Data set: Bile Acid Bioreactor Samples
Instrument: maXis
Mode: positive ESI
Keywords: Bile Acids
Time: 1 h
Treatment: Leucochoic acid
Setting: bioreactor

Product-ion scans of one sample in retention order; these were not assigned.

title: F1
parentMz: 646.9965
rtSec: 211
mz_array: [120.0797, 195.1144, 212.1409, 217.0831, 230.1131, 266.1245, 323.1720, 326.2056, 331.1607, 411.1918, 428.2133, 429.2137, 575.2799, 644.0160]
intensity_array: [23, 23, 17, 11, 64, 17, 26, 11, 23, 12, 100, 19, 12, 18]

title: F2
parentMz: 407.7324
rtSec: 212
mz_array: [116.0691, 136.0742, 140.0712, 147.0796, 148.0602, 169.1375, 197.1296, 198.1178, 211.1501, 213.1566, 227.1014, 227.1787, 244.1288, 255.1693]
intensity_array: [9, 16, 10, 22, 11, 16, 15, 11, 9, 10, 30, 34, 100, 28]

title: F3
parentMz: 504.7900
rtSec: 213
mz_array: [133.0615, 197.1287, 213.0895, 215.1416, 216.1415, 226.1183, 229.1546, 230.1142, 231.1158, 244.1309, 325.1872, 339.2044, 438.2660, 468.2459]
intensity_array: [9, 5, 16, 6, 3, 15, 6, 100, 15, 3, 4, 8, 7, 14]

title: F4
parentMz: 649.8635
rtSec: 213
mz_array: [212.1407, 217.1258, 229.1541, 230.1144, 231.1166, 244.1268, 266.1249, 323.1699, 324.1685, 331.1584, 341.1871, 428.2144, 429.2181, 440.2472]
intensity_array: [36, 14, 48, 78, 18, 49, 17, 17, 18, 27, 14, 100, 24, 19]

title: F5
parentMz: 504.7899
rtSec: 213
mz_array: [133.0617, 169.1349, 197.1299, 213.0872, 215.1391, 226.1182, 227.1214, 230.1138, 231.1148, 325.1860, 339.2013, 438.2696, 468.2438, 469.2484]
intensity_array: [7, 4, 9, 15, 9, 15, 4, 100, 12, 8, 10, 8, 15, 4]

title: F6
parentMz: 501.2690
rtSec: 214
mz_array: [127.0872, 136.0756, 155.0813, 169.1348, 197.1297, 213.0858, 215.1397, 226.1169, 230.1143, 272.1632, 292.1308, 339.2050, 421.1701, 468.2446]
intensity_array: [18, 40, 31, 18, 23, 16, 100, 20, 95, 35, 28, 16, 15, 15]

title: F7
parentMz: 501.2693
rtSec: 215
mz_array: [120.0804, 127.0854, 136.0782, 155.0820, 169.1342, 181.0982, 197.1279, 213.0863, 215.1382, 226.1180, 230.1133, 272.1635, 292.1309, 468.2409]
intensity_array: [14, 25, 28, 17, 14, 18, 27, 18, 100, 17, 94, 35, 17, 22]

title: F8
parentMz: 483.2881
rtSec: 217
mz_array: [86.0951, 118.0886, 126.0546, 155.0833, 169.1360, 183.1521, 184.1113, 193.0964, 195.1173, 211.1460, 215.1393, 216.1385, 294.1808, 308.1965]
intensity_array: [10, 8, 6, 6, 9, 22, 6, 5, 7, 12, 100, 13, 5, 11]

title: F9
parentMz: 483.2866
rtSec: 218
mz_array: [116.0676, 143.1201, 183.1493, 184.1513, 211.1434, 212.1026, 215.1386, 216.1387, 217.1354, 229.1566, 230.1114, 308.1899, 317.1874, 409.2406]
intensity_array: [9, 7, 35, 10, 25, 7, 100, 8, 7, 14, 17, 8, 7, 8]

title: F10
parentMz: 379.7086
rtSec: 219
mz_array: [118.0858, 120.0811, 143.1172, 169.0978, 171.1137, 183.1122, 199.1077, 217.1333, 218.1340, 227.1028, 229.1196, 245.1278, 268.1653, 344.1846]
intensity_array: [17, 24, 21, 12, 18, 16, 37, 100, 12, 44, 16, 49, 24, 19]

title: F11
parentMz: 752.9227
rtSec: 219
mz_array: [215.1396, 216.1419, 263.1377, 316.1876, 340.1603, 453.2435, 489.2359, 540.2778, 635.3549, 636.3527, 638.3456, 653.3631, 654.3640, 751.3677]
intensity_array: [100, 11, 17, 19, 9, 18, 29, 12, 16, 13, 13, 82, 28, 87]

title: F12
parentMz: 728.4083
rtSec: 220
mz_array: [213.0863, 215.1386, 229.1536, 230.1133, 231.1146, 244.1294, 257.1479, 285.1448, 286.1438, 329.1719, 398.2276, 399.2292, 497.2906, 728.4050]
intensity_array: [10, 10, 18, 100, 12, 7, 7, 60, 17, 9, 28, 12, 13, 64]

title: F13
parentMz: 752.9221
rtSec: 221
mz_array: [215.1395, 216.1429, 230.1122, 316.1844, 340.1644, 453.2429, 489.2386, 545.2954, 635.3522, 636.3340, 638.3473, 653.3624, 654.3610, 751.3607]
intensity_array: [100, 11, 8, 16, 9, 16, 14, 7, 15, 9, 9, 57, 20, 33]

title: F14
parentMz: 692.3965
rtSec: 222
mz_array: [155.0834, 185.1694, 209.0956, 215.1396, 223.1560, 229.1555, 230.1612, 244.1305, 251.1522, 272.1610, 280.1650, 393.2494, 421.2482, 478.2666]
intensity_array: [23, 14, 15, 100, 19, 61, 20, 39, 19, 46, 16, 24, 20, 27]

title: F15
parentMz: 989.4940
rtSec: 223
mz_array: [212.1039, 229.1536, 230.1562, 244.1319, 437.1695, 440.2472, 441.2533, 522.2603, 523.2639, 530.2916, 550.2584, 761.3549, 762.3473, 989.4946]
intensity_array: [9, 15, 5, 8, 8, 100, 28, 8, 7, 8, 10, 6, 5, 31]

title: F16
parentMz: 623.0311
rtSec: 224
mz_array: [217.1323, 245.1274, 263.1386, 360.1888, 393.9685, 413.9729, 415.9700, 455.9847, 475.9888, 477.9873, 540.0037, 541.0059, 558.0175, 623.0288]
intensity_array: [27, 28, 13, 13, 13, 9, 12, 13, 16, 29, 78, 9, 24, 100]

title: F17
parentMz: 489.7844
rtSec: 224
mz_array: [116.0701, 173.1281, 215.1375, 226.1204, 229.1553, 230.1100, 230.1575, 326.2085, 327.2101, 340.1629, 425.2554, 436.2263, 453.2429, 454.2637]
intensity_array: [18, 28, 7, 22, 100, 14, 13, 94, 13, 36, 8, 9, 19, 8]

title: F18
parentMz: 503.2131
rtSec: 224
mz_array: [130.0649, 155.0852, 173.1267, 183.0920, 183.1488, 184.0764, 185.0804, 188.0748, 213.0845, 226.1204, 229.0972, 229.1501, 230.1111, 340.1619]
intensity_array: [17, 11, 17, 25, 22, 63, 8, 10, 13, 9, 100, 12, 20, 16]

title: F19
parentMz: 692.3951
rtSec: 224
mz_array: [181.0931, 213.1224, 215.1396, 217.1346, 229.1549, 244.1307, 245.1281, 251.1517, 255.1662, 272.1608, 393.2507, 439.2891, 478.2653, 689.4335]
intensity_array: [21, 22, 100, 25, 91, 68, 23, 57, 23, 35, 31, 22, 40, 30]

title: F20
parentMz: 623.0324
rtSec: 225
mz_array: [217.1328, 245.1278, 263.1376, 331.9543, 393.9725, 413.9814, 415.9731, 455.9874, 475.9941, 477.9903, 540.0059, 541.0122, 558.0151, 623.0314]
intensity_array: [19, 16, 8, 9, 15, 11, 12, 15, 17, 29, 88, 12, 28, 100]

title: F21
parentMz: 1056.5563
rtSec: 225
mz_array: [230.1148, 284.1241, 397.2023, 530.2977, 531.3070, 610.3143, 625.3171, 709.3879, 710.3951, 838.4266, 843.4475, 844.4507, 925.4450, 1056.5548]
intensity_array: [12, 24, 18, 34, 10, 14, 13, 20, 13, 15, 84, 41, 17, 100]

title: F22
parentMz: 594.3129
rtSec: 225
mz_array: [197.1288, 215.1379, 217.1329, 229.1582, 230.1096, 244.1302, 245.1134, 246.1133, 307.1700, 317.1412, 326.2106, 342.1765, 583.3207, 584.3146]
intensity_array: [13, 24, 9, 10, 10, 14, 100, 20, 10, 21, 19, 9, 27, 12]

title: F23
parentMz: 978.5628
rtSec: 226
mz_array: [229.1513, 230.1128, 326.2072, 439.2990, 453.2375, 636.3492, 650.2756, 653.3543, 654.3641, 778.4429, 860.4108, 975.4709, 976.4717, 978.5597]
intensity_array: [27, 16, 100, 13, 12, 13, 16, 22, 18, 15, 17, 38, 20, 30]

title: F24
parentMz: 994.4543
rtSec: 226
mz_array: [233.1270, 261.1233, 376.1883, 377.1889, 489.2696, 505.2069, 506.1948, 591.2786, 601.2637, 618.2877, 619.2758, 620.2769, 879.3962, 994.4510]
intensity_array: [11, 45, 100, 29, 17, 8, 8, 11, 10, 27, 45, 17, 9, 37]

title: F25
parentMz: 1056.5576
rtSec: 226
mz_array: [284.1239, 369.2055, 376.1806, 398.2160, 497.2265, 610.3212, 709.4147, 712.3411, 838.4261, 839.4164, 843.4417, 844.4407, 925.4429, 1056.5590]
intensity_array: [11, 12, 12, 10, 10, 13, 12, 14, 19, 11, 62, 25, 13, 100]

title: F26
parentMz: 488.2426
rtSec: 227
mz_array: [116.0712, 134.0714, 136.0734, 173.1273, 183.1467, 201.1259, 226.1160, 229.1557, 247.1544, 326.2076, 327.2112, 340.1629, 425.2464, 453.2493]
intensity_array: [53, 14, 21, 59, 19, 17, 38, 91, 12, 100, 18, 34, 15, 30]

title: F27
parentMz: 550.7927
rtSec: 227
mz_array: [136.0758, 183.1492, 213.0867, 217.1360, 230.1135, 231.1167, 235.1448, 245.1291, 252.1349, 263.1389, 337.2238, 365.2176, 366.2217, 399.2006]
intensity_array: [8, 7, 9, 6, 100, 11, 15, 8, 5, 8, 20, 20, 5, 5]

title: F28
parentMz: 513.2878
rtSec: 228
mz_array: [120.0822, 148.0608, 171.1490, 199.1439, 227.1046, 245.1139, 246.1181, 342.1825, 355.1630, 427.2697, 455.2661, 456.2682, 472.2912, 486.2724]
intensity_array: [3, 3, 17, 11, 5, 100, 8, 15, 3, 5, 13, 3, 7, 4]

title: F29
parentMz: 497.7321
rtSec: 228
mz_array: [116.0708, 136.0737, 185.0544, 212.1051, 229.1601, 233.1288, 244.0982, 244.1317, 261.1225, 279.1327, 331.1335, 359.1170, 391.1508, 442.1745]
intensity_array: [100, 25, 9, 10, 7, 22, 13, 9, 9, 17, 7, 21, 7, 8]

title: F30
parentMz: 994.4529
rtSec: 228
mz_array: [261.1260, 376.1851, 377.1892, 489.2699, 506.1878, 591.2766, 601.2563, 618.2861, 619.2714, 620.2817, 636.3417, 879.4030, 880.3925, 994.4542]
intensity_array: [46, 100, 18, 19, 15, 12, 15, 18, 57, 17, 16, 15, 19, 27]

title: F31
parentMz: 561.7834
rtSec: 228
mz_array: [136.0755, 171.1487, 213.0880, 215.1388, 217.1343, 230.1156, 231.1172, 235.1434, 236.1506, 245.1283, 263.1429, 337.2189, 360.1967, 365.2141]
intensity_array: [63, 15, 18, 14, 68, 100, 22, 68, 18, 35, 27, 31, 16, 25]

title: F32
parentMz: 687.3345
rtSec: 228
mz_array: [211.1405, 213.1231, 215.1400, 217.0814, 229.1563, 230.1142, 230.1568, 244.1291, 288.1154, 312.1941, 326.2068, 440.2481, 441.2595, 684.3667]
intensity_array: [7, 10, 6, 15, 100, 10, 7, 6, 8, 9, 8, 31, 8, 6]

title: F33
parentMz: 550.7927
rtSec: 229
mz_array: [136.0744, 183.1489, 213.0865, 217.1320, 230.1136, 231.1153, 235.1442, 245.1265, 263.1385, 337.2229, 338.2269, 365.2184, 366.2203, 399.2036]
intensity_array: [7, 6, 9, 7, 100, 13, 15, 6, 8, 20, 6, 21, 5, 4]

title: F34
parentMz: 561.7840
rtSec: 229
mz_array: [120.0676, 136.0757, 171.1490, 217.1341, 229.1547, 230.1131, 231.1182, 235.1440, 236.1479, 245.1246, 263.1404, 337.2203, 360.1930, 365.2174]
intensity_array: [9, 61, 9, 38, 9, 100, 17, 67, 15, 22, 22, 17, 12, 15]

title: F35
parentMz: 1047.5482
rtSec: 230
mz_array: [230.1142, 327.1813, 344.1730, 428.2242, 442.2654, 512.2382, 588.2918, 689.8151, 848.8614, 994.4525, 1020.5951, 1044.5769, 1045.5105, 1047.5509]
intensity_array: [6, 5, 5, 7, 5, 5, 6, 5, 8, 5, 5, 7, 6, 100]

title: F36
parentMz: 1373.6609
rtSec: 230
mz_array: [229.1589, 440.2496, 441.2549, 492.2478, 553.3307, 821.3113, 821.3548, 822.3417, 934.4158, 935.4249, 959.5323, 1101.5590, 1130.4496, 1373.6667]
intensity_array: [6, 27, 10, 7, 6, 6, 8, 6, 36, 14, 6, 8, 6, 100]

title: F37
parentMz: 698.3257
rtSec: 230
mz_array: [116.0715, 183.1468, 212.1030, 217.0829, 229.1556, 230.1161, 230.1581, 288.1230, 309.1365, 326.2106, 440.2473, 441.2559, 462.2330, 698.3171]
intensity_array: [4, 4, 9, 18, 100, 5, 12, 17, 4, 4, 15, 8, 4, 6]

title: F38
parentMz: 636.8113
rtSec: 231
mz_array: [169.1315, 187.0681, 212.1049, 213.1597, 229.1533, 230.1114, 230.1566, 245.1237, 257.1301, 310.2149, 311.2133, 409.2785, 425.2733, 440.2479]
intensity_array: [5, 7, 16, 5, 100, 9, 16, 5, 9, 8, 5, 11, 17, 10]

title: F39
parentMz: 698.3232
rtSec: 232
mz_array: [212.1052, 215.1378, 217.0798, 229.1548, 230.1165, 230.1586, 288.1204, 326.2083, 440.2524, 441.2552, 462.2353, 554.7752, 647.2984, 698.3254]
intensity_array: [7, 9, 21, 100, 8, 17, 16, 6, 21, 7, 8, 8, 5, 10]

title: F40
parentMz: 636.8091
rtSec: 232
mz_array: [159.0787, 169.1334, 197.1266, 212.1050, 213.1207, 229.1550, 230.1116, 230.1585, 244.1315, 310.2130, 326.2165, 409.2842, 425.2803, 440.2430]
intensity_array: [12, 13, 10, 12, 8, 100, 6, 15, 11, 6, 6, 12, 16, 9]

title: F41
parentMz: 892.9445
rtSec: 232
mz_array: [215.1436, 218.1658, 230.1187, 244.1353, 323.1677, 331.1700, 428.2115, 429.2189, 430.2138, 575.2823, 684.3431, 706.3167, 889.4601, 892.9446]
intensity_array: [8, 5, 11, 10, 13, 6, 100, 14, 5, 8, 10, 6, 6, 7]

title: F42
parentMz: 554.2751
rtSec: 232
mz_array: [116.0733, 136.0756, 155.0824, 183.1474, 213.0852, 217.1341, 230.1136, 231.1149, 235.1455, 245.1319, 252.1344, 337.2235, 365.2181, 366.2221]
intensity_array: [8, 17, 10, 9, 17, 11, 100, 20, 14, 6, 9, 23, 19, 9]

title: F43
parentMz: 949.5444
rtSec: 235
mz_array: [116.0715, 187.1105, 213.1235, 214.1229, 215.1280, 230.1128, 283.1333, 316.1848, 332.1577, 428.2123, 440.2489, 653.3600, 654.3682, 946.5171]
intensity_array: [6, 9, 100, 19, 8, 10, 5, 5, 4, 7, 5, 15, 5, 6]

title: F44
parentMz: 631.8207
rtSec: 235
mz_array: [213.1232, 229.1538, 230.1124, 230.1586, 231.1164, 244.1326, 305.1480, 328.2231, 337.2239, 360.1850, 365.2199, 399.2010, 609.3380, 622.0251]
intensity_array: [28, 21, 100, 7, 10, 8, 8, 8, 11, 6, 19, 8, 8, 6]

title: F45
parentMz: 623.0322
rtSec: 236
mz_array: [311.9482, 331.9541, 351.9626, 393.9721, 413.9780, 415.9702, 455.9845, 475.9927, 477.9884, 527.1963, 540.0065, 541.0082, 558.0164, 623.0317]
intensity_array: [5, 8, 6, 18, 13, 11, 16, 15, 37, 9, 88, 10, 25, 100]

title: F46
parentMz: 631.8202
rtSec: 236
mz_array: [116.0694, 136.0783, 211.1478, 213.0803, 213.1228, 214.1186, 215.1316, 229.1574, 230.1134, 231.1229, 245.1131, 337.2267, 365.2187, 609.3305]
intensity_array: [9, 8, 9, 9, 30, 11, 9, 20, 100, 11, 14, 19, 12, 12]

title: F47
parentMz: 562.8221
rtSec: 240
mz_array: [118.0856, 171.1489, 199.1088, 199.1428, 200.1455, 227.1026, 229.1185, 245.1162, 342.1821, 344.1815, 345.1836, 455.2645, 472.2860, 555.3334]
intensity_array: [18, 78, 46, 48, 16, 90, 22, 31, 22, 100, 20, 34, 18, 14]

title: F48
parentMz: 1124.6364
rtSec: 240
mz_array: [344.1786, 472.2394, 583.3198, 585.3264, 653.4014, 654.4071, 781.4595, 782.4615, 783.4652, 827.4243, 926.4945, 927.5001, 928.4995, 1124.6365]
intensity_array: [3, 9, 8, 2, 6, 3, 26, 13, 4, 4, 34, 24, 7, 100]

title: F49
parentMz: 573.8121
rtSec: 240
mz_array: [171.1492, 199.1069, 199.1440, 227.1047, 229.1553, 230.1149, 302.1513, 344.1816, 345.1847, 426.2157, 455.2603, 474.7415, 475.2463, 475.7484]
intensity_array: [100, 19, 66, 20, 11, 28, 12, 45, 11, 9, 10, 59, 41, 10]

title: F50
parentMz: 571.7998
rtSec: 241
mz_array: [118.0870, 171.1490, 172.1501, 199.1078, 199.1444, 227.1027, 230.1143, 326.1716, 344.1830, 345.1815, 426.2144, 455.2631, 474.7446, 475.2471]
intensity_array: [15, 88, 13, 27, 73, 42, 37, 12, 98, 13, 15, 13, 100, 50]

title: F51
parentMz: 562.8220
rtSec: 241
mz_array: [118.0857, 171.1491, 199.1080, 199.1443, 227.1032, 229.1182, 245.1163, 292.1666, 326.1718, 342.1821, 344.1821, 345.1856, 455.2658, 472.2916]
intensity_array: [19, 51, 35, 35, 63, 14, 21, 19, 18, 21, 100, 18, 35, 17]

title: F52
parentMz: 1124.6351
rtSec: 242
mz_array: [344.1807, 472.2404, 473.2454, 583.3261, 584.3256, 653.4017, 781.4617, 782.4657, 783.4656, 827.4311, 926.4985, 927.5005, 928.5048, 1124.6372]
intensity_array: [2, 7, 2, 6, 2, 3, 28, 12, 3, 3, 40, 20, 6, 100]

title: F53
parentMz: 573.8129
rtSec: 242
mz_array: [171.1496, 199.1076, 199.1436, 227.1022, 230.1134, 245.1251, 326.1746, 344.1810, 345.1856, 426.2173, 455.2615, 474.7458, 475.2452, 475.7437]
intensity_array: [82, 26, 75, 38, 25, 9, 10, 65, 13, 17, 11, 100, 63, 17]

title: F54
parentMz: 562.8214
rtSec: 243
mz_array: [118.0857, 171.1485, 199.1074, 199.1439, 227.1022, 229.1179, 245.1138, 326.1701, 342.1809, 344.1809, 345.1858, 455.2638, 472.2911, 555.3300]
intensity_array: [14, 57, 41, 39, 61, 15, 22, 16, 23, 100, 17, 34, 16, 12]

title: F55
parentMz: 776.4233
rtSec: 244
mz_array: [213.1260, 230.1167, 244.1330, 245.1136, 246.1115, 331.1648, 344.1819, 373.1721, 395.2639, 583.3201, 626.3565, 707.4141, 725.4147, 726.4236]
intensity_array: [13, 18, 9, 100, 14, 8, 8, 7, 8, 18, 8, 12, 35, 21]

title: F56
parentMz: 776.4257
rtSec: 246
mz_array: [197.1293, 230.1170, 245.1138, 246.1135, 331.1648, 373.1720, 395.2687, 583.3209, 584.3399, 626.3539, 707.4099, 708.4158, 725.4238, 726.4231]
intensity_array: [5, 10, 100, 12, 6, 5, 6, 7, 5, 6, 11, 6, 35, 12]

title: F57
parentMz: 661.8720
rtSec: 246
mz_array: [86.0954, 199.1106, 230.1113, 242.1477, 245.1143, 246.1169, 298.1724, 355.1609, 397.2419, 455.2638, 496.3108, 497.3221, 583.3235, 584.3260]
intensity_array: [8, 4, 6, 8, 100, 15, 5, 4, 7, 6, 12, 4, 13, 4]

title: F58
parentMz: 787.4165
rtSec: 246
mz_array: [213.1270, 215.1408, 230.1173, 231.1233, 244.1249, 245.1115, 246.1041, 331.1599, 344.1639, 373.1743, 583.3220, 725.4031, 725.4377, 787.4276]
intensity_array: [12, 10, 26, 8, 20, 100, 9, 10, 10, 12, 12, 13, 12, 14]

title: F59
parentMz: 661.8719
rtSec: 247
mz_array: [101.0714, 148.0605, 229.1484, 230.1124, 242.1506, 245.1131, 246.1149, 344.1846, 397.2439, 455.2687, 468.3182, 496.3096, 583.3212, 584.3403]
intensity_array: [4, 3, 4, 7, 3, 100, 14, 4, 6, 4, 3, 11, 15, 4]

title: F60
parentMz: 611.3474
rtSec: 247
mz_array: [169.1323, 215.1433, 229.1560, 230.1137, 242.1540, 245.1140, 246.1186, 296.2012, 297.2034, 342.1849, 356.1474, 395.2654, 455.2774, 583.3203]
intensity_array: [6, 4, 7, 4, 7, 100, 15, 10, 3, 4, 3, 10, 4, 11]

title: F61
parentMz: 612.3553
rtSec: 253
mz_array: [171.1499, 199.1075, 199.1442, 227.1034, 229.1165, 245.1137, 296.2048, 298.2145, 342.1837, 344.1814, 345.1861, 455.2637, 583.3236, 584.3291]
intensity_array: [38, 20, 89, 37, 8, 37, 9, 19, 11, 100, 12, 9, 35, 13]

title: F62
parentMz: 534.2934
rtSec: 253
mz_array: [101.0708, 116.0738, 195.1133, 213.1606, 229.1610, 230.1159, 241.1542, 245.1139, 327.2158, 330.9872, 355.1676, 427.2831, 446.2600, 455.2625]
intensity_array: [10, 10, 10, 10, 20, 7, 7, 100, 7, 6, 7, 6, 7, 12]

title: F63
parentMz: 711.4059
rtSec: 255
mz_array: [199.1078, 227.1006, 229.1152, 230.1164, 231.1185, 326.1706, 342.1799, 344.1815, 345.1847, 397.2460, 428.2177, 496.3099, 583.3235, 584.3253]
intensity_array: [5, 20, 9, 8, 5, 6, 5, 100, 20, 13, 5, 15, 14, 8]

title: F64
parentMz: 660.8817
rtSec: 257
mz_array: [86.0976, 197.1250, 227.1032, 229.1147, 229.1481, 245.1111, 247.1309, 296.1996, 344.1837, 345.1804, 346.1893, 395.2696, 583.3201, 584.3262]
intensity_array: [12, 11, 37, 13, 12, 21, 11, 40, 100, 15, 9, 17, 9, 9]

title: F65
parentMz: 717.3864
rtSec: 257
mz_array: [227.1028, 245.1141, 246.1212, 310.1404, 344.1802, 381.2079, 409.2108, 410.2159, 455.2652, 480.2887, 508.2765, 509.2861, 583.3220, 584.3230]
intensity_array: [13, 100, 14, 15, 20, 10, 26, 10, 10, 10, 32, 13, 41, 14]

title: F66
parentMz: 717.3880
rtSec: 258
mz_array: [245.1133, 246.1166, 310.1403, 344.1828, 381.2128, 409.2045, 410.2116, 480.2870, 508.2770, 509.2809, 583.3236, 584.3226, 607.3460, 608.3523]
intensity_array: [100, 10, 8, 7, 8, 23, 11, 5, 48, 12, 24, 16, 24, 8]

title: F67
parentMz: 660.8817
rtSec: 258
mz_array: [199.1055, 227.0989, 228.1056, 229.1163, 229.1539, 230.1132, 245.1095, 296.1954, 342.1808, 344.1841, 345.1871, 416.2510, 583.3256, 584.3239]
intensity_array: [9, 13, 6, 12, 7, 10, 14, 21, 10, 100, 11, 6, 14, 13]

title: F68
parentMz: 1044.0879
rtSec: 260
mz_array: [140.0694, 155.0714, 204.0969, 245.1137, 246.1155, 373.1719, 535.3326, 583.3212, 770.8579, 800.3618, 827.4226, 828.4282, 829.4214, 986.9189]
intensity_array: [5, 3, 4, 100, 17, 9, 6, 9, 3, 4, 36, 11, 6, 3]

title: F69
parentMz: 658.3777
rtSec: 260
mz_array: [211.1418, 227.1011, 229.1498, 245.1140, 246.1122, 269.2026, 270.1851, 296.2010, 342.1832, 344.1849, 455.2709, 472.2851, 583.3265, 584.3317]
intensity_array: [12, 19, 11, 100, 13, 8, 8, 7, 13, 18, 12, 8, 27, 14]

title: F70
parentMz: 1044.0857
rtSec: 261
mz_array: [245.1139, 246.1173, 355.1607, 356.1479, 373.1737, 374.1784, 583.3198, 584.3312, 585.3196, 827.4363, 828.4333, 829.4379, 926.4805, 927.5044]
intensity_array: [100, 22, 4, 4, 17, 3, 16, 4, 3, 36, 13, 5, 2, 2]

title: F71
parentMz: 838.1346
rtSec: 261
mz_array: [215.1436, 229.1424, 245.1137, 246.1157, 376.1993, 455.2672, 540.2797, 583.3228, 584.3250, 627.3794, 638.3456, 644.0199, 653.3624, 654.3514]
intensity_array: [7, 6, 100, 19, 5, 5, 5, 16, 9, 5, 8, 6, 12, 6]

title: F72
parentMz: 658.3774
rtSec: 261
mz_array: [114.0909, 169.1322, 197.1291, 227.1059, 230.1079, 245.1120, 246.1108, 296.2007, 308.2098, 344.1839, 395.2631, 455.2762, 573.8630, 583.3235]
intensity_array: [9, 8, 10, 9, 7, 100, 9, 6, 7, 22, 11, 9, 8, 20]

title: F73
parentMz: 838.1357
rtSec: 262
mz_array: [242.1500, 245.1133, 246.1159, 342.1778, 344.1815, 455.2629, 583.3262, 584.3320, 625.3724, 638.3439, 653.3611, 654.3687, 682.4047, 828.4313]
intensity_array: [4, 100, 10, 8, 3, 4, 24, 7, 4, 4, 18, 8, 3, 4]

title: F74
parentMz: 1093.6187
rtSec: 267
mz_array: [308.1879, 344.1825, 345.1813, 472.2433, 473.2504, 584.3193, 764.4636, 926.4976, 927.4875, 927.5380, 971.5746, 1053.4740]
intensity_array: [7, 100, 11, 12, 14, 6, 6, 33, 12, 7, 5, 6]

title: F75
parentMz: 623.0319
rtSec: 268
mz_array: [331.9525, 351.9602, 353.9558, 393.9704, 413.9742, 415.9727, 455.9849, 475.9925, 477.9891, 478.9933, 540.0065, 541.0092, 558.0181, 623.0319]
intensity_array: [8, 8, 6, 18, 13, 16, 17, 20, 31, 6, 92, 11, 35, 100]

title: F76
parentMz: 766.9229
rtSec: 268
mz_array: [227.1061, 344.1845, 345.1772, 381.2119, 409.2120, 410.2124, 480.2763, 508.2800, 509.2790, 583.3237, 584.3223, 585.3278, 607.3474, 608.3336]
intensity_array: [17, 100, 23, 16, 65, 17, 12, 97, 32, 52, 21, 12, 53, 18]

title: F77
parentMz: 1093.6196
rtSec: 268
mz_array: [245.1086, 344.1826, 345.1873, 472.2345, 473.2440, 583.3323, 865.4736, 867.4632, 926.4894, 927.5024, 928.5153, 972.0300, 1051.7328, 1062.5941]
intensity_array: [4, 100, 20, 4, 4, 7, 4, 4, 18, 16, 9, 4, 4, 4]

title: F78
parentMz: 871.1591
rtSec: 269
mz_array: [197.1252, 227.1036, 244.1314, 245.1155, 247.1378, 342.1811, 344.1812, 345.1837, 453.2452, 583.3105, 584.3276, 638.3469, 653.3520, 654.3599]
intensity_array: [6, 15, 7, 8, 5, 11, 100, 32, 5, 7, 7, 7, 22, 7]

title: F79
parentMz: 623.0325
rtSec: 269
mz_array: [289.9432, 331.9539, 351.9600, 353.9562, 393.9715, 413.9756, 415.9738, 455.9871, 475.9944, 477.9887, 540.0060, 541.0120, 558.0163, 623.0310]
intensity_array: [7, 9, 8, 5, 16, 12, 12, 16, 22, 40, 99, 11, 31, 100]

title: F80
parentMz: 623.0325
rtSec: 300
mz_array: [289.9459, 331.9531, 351.9597, 393.9695, 395.9637, 413.9797, 415.9754, 455.9901, 475.9938, 477.9898, 540.0049, 541.0103, 558.0175, 623.0322]
intensity_array: [5, 8, 6, 21, 5, 14, 11, 16, 20, 36, 100, 10, 31, 91]

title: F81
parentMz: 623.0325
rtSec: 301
mz_array: [289.9417, 331.9552, 351.9603, 353.9570, 393.9705, 413.9769, 415.9714, 455.9863, 475.9933, 477.9904, 540.0054, 541.0085, 558.0176, 623.0315]
intensity_array: [11, 13, 9, 6, 23, 15, 13, 17, 24, 39, 100, 13, 35, 91]

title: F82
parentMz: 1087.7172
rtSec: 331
mz_array: [155.0670, 159.0688, 468.3493, 530.3156, 544.3529, 560.3141, 561.3232, 561.3696, 562.3397, 566.3415, 567.3430, 568.3531, 1083.7068, 1087.7128]
intensity_array: [4, 1, 2, 2, 4, 4, 2, 2, 3, 100, 24, 8, 2, 26]

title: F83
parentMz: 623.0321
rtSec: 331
mz_array: [329.9586, 331.9558, 351.9605, 353.9570, 393.9716, 413.9757, 415.9739, 455.9881, 475.9940, 477.9888, 540.0062, 541.0104, 558.0164, 623.0319]
intensity_array: [5, 7, 6, 5, 16, 8, 9, 12, 17, 29, 86, 11, 23, 100]

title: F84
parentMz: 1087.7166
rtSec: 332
mz_array: [523.3774, 544.3445, 561.3311, 562.3384, 564.3416, 566.3419, 567.2610, 567.3453, 568.3456, 569.3459, 1083.7015, 1087.7097]
intensity_array: [3, 2, 3, 2, 2, 100, 2, 34, 8, 3, 2, 25]

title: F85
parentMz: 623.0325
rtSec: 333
mz_array: [289.9414, 331.9544, 351.9588, 393.9697, 413.9750, 415.9744, 455.9872, 475.9944, 477.9898, 478.9892, 540.0066, 541.0067, 558.0154, 623.0328]
intensity_array: [6, 12, 10, 19, 14, 13, 18, 17, 43, 6, 97, 12, 29, 100]

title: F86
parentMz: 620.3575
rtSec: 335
mz_array: [125.9911, 289.9454, 331.9542, 351.9588, 393.9705, 413.9794, 415.9742, 455.9888, 475.9927, 477.9874, 478.9837, 540.0062, 541.0079, 558.0153]
intensity_array: [4, 5, 10, 5, 18, 11, 14, 22, 15, 38, 5, 100, 12, 24]

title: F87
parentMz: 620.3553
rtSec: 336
mz_array: [291.9407, 331.9532, 333.9516, 351.9579, 393.9691, 413.9737, 415.9697, 455.9847, 475.9947, 477.9877, 478.9832, 540.0053, 541.0035, 558.0154]
intensity_array: [5, 8, 4, 6, 17, 14, 9, 13, 14, 30, 5, 100, 7, 29]

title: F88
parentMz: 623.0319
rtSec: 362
mz_array: [289.9423, 331.9521, 351.9621, 393.9712, 413.9767, 415.9711, 455.9871, 457.9835, 475.9942, 477.9900, 540.0048, 541.0107, 558.0156, 623.0322]
intensity_array: [7, 11, 6, 18, 13, 15, 16, 9, 17, 43, 100, 12, 35, 93]

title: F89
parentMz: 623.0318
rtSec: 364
mz_array: [331.9550, 351.9601, 353.9510, 393.9694, 413.9782, 415.9734, 455.9883, 457.9865, 475.9930, 477.9883, 540.0056, 541.0112, 558.0136, 623.0328]
intensity_array: [12, 7, 8, 18, 9, 14, 20, 8, 18, 41, 100, 11, 33, 82]

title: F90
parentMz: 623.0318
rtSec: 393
mz_array: [125.9910, 331.9531, 351.9582, 393.9713, 413.9780, 415.9742, 455.9867, 457.9817, 475.9954, 477.9907, 540.0057, 541.0082, 558.0179, 623.0322]
intensity_array: [8, 10, 10, 22, 16, 16, 19, 7, 21, 40, 98, 16, 31, 100]

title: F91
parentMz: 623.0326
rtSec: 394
mz_array: [331.9536, 333.9474, 351.9578, 393.9692, 413.9775, 415.9761, 455.9904, 457.9816, 475.9938, 477.9898, 540.0046, 541.0064, 558.0145, 623.0307]
intensity_array: [11, 5, 7, 28, 14, 14, 18, 6, 22, 44, 100, 10, 31, 90]
